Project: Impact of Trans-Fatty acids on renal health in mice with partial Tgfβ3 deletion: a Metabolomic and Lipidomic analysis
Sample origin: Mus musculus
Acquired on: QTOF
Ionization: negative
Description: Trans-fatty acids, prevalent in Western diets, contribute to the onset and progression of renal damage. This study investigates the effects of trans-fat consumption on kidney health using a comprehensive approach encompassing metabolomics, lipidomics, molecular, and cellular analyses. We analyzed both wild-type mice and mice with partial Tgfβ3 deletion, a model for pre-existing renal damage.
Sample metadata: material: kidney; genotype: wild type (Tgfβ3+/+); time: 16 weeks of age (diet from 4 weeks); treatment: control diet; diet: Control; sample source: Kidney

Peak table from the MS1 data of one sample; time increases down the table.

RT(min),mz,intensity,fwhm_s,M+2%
24.81,118.897,1.0e3,58,-
24.81,660.821,9.4e2,74,-
24.81,136.894,9.2e2,9,-
24.81,276.897,8.8e2,6,-
24.82,750.958,1.7e3,476,-
24.82,143.938,1.3e3,14,-
24.82,178.976,1.3e3,9,-
24.82,191.931,1.1e3,10,-
24.82,592.835,1.0e3,62,-
24.84,294.953,1.9e3,501,-
24.84,800.955,1.4e3,414,-
24.84,181.992,1.0e3,30,-
24.84,250.941,9.5e2,26,-
24.86,507.874,1.1e3,7,-
24.87,350.858,9.2e2,7,-
24.87,124.934,9.1e2,25,-
24.89,231.931,1.8e3,555,-
24.89,446.905,1.6e3,526,-
24.89,310.859,1.2e3,20,-
24.89,170.911,9.8e2,18,-
24.89,233.944,9.3e2,12,-
24.89,740.961,9.0e2,46,-
24.91,272.866,9.8e2,73,-
24.91,321.894,9.2e2,31,-
24.91,308.859,9.2e2,14,-
24.91,442.834,9.0e2,43,-
24.92,188.947,1.7e3,68,-
24.92,924.939,1.0e3,54,-
24.92,471.839,9.3e2,49,-
24.94,232.892,1.1e3,198,-
24.94,1049.934,9.9e2,151,-
24.96,378.918,2.8e3,581,-
24.96,845.948,2.8e3,583,-
24.96,336.870,1.3e3,9,-
24.96,806.983,1.0e3,232,-
24.97,184.919,1.5e3,438,-
24.97,305.915,9.7e2,135,-
24.99,119.932,9.4e2,11,-
24.99,144.923,8.8e2,20,-
25.01,143.940,1.5e3,13,-
25.01,336.859,1.2e3,7,-
25.02,203.943,1.6e3,10,-
25.02,162.933,1.1e3,26,-
25.02,293.987,9.7e2,33,-
25.02,375.951,9.5e2,10,-
25.04,236.929,1.2e3,117,-
25.04,299.934,1.1e3,11,-
25.04,526.850,9.5e2,143,-
25.06,373.954,2.0e3,10,-
25.06,538.961,1.0e3,14,-
25.06,268.982,9.5e2,30,-
25.07,254.932,1.5e3,10,-
25.07,532.018,1.1e3,12,-
25.09,336.877,1.3e3,7,-
25.09,233.944,9.8e2,7,-
25.09,215.867,9.0e2,66,-
25.11,272.866,9.4e2,9,-
25.12,131.996,9.6e2,77,-
25.12,303.861,9.1e2,10,-
25.12,678.795,9.0e2,36,-
25.12,233.931,8.9e2,14,-
25.14,305.861,1.2e3,54,-
25.14,97.946,1.1e3,121,-
25.16,248.888,9.1e2,7,-
25.17,98.939,1.7e3,220,-
25.17,269.131,1.2e3,204,-
25.17,562.962,1.2e3,45,-
25.19,116.986,1.8e3,276,-
25.19,336.860,1.8e3,8,-
25.19,612.958,1.4e3,167,-
25.19,662.954,1.2e3,152,-
25.19,136.894,1.0e3,20,-
25.19,542.823,8.9e2,67,-
25.19,233.939,8.8e2,8,-
25.19,874.943,8.8e2,7,-
25.21,88.934,9.7e2,23,-
25.21,862.941,9.3e2,35,-
25.22,514.892,1.3e3,530,-
25.22,582.879,1.2e3,449,-
25.22,512.968,9.0e2,50,-
25.24,598.852,1.2e3,25,-
25.24,151.895,1.1e3,98,-
25.24,474.839,1.0e3,62,-
25.24,762.947,1.0e3,152,-
25.24,666.837,9.7e2,48,-
25.24,299.027,9.0e2,9,-
25.26,191.949,2.3e3,10,-
25.26,191.931,1.4e3,10,-
25.26,327.184,9.5e2,30,-
25.26,662.822,8.9e2,7,-
25.27,795.952,2.7e3,669,-
25.27,84.939,1.1e3,18,-
25.29,250.979,8.9e2,14,-
25.32,99.946,2.1e3,574,-
25.32,676.793,8.8e2,50,-
25.34,324.885,1.6e3,14,-
25.34,305.862,1.2e3,23,-
25.34,164.836,9.4e2,26,-
25.36,137.901,1.6e3,89,-
25.36,303.913,1.2e3,108,-
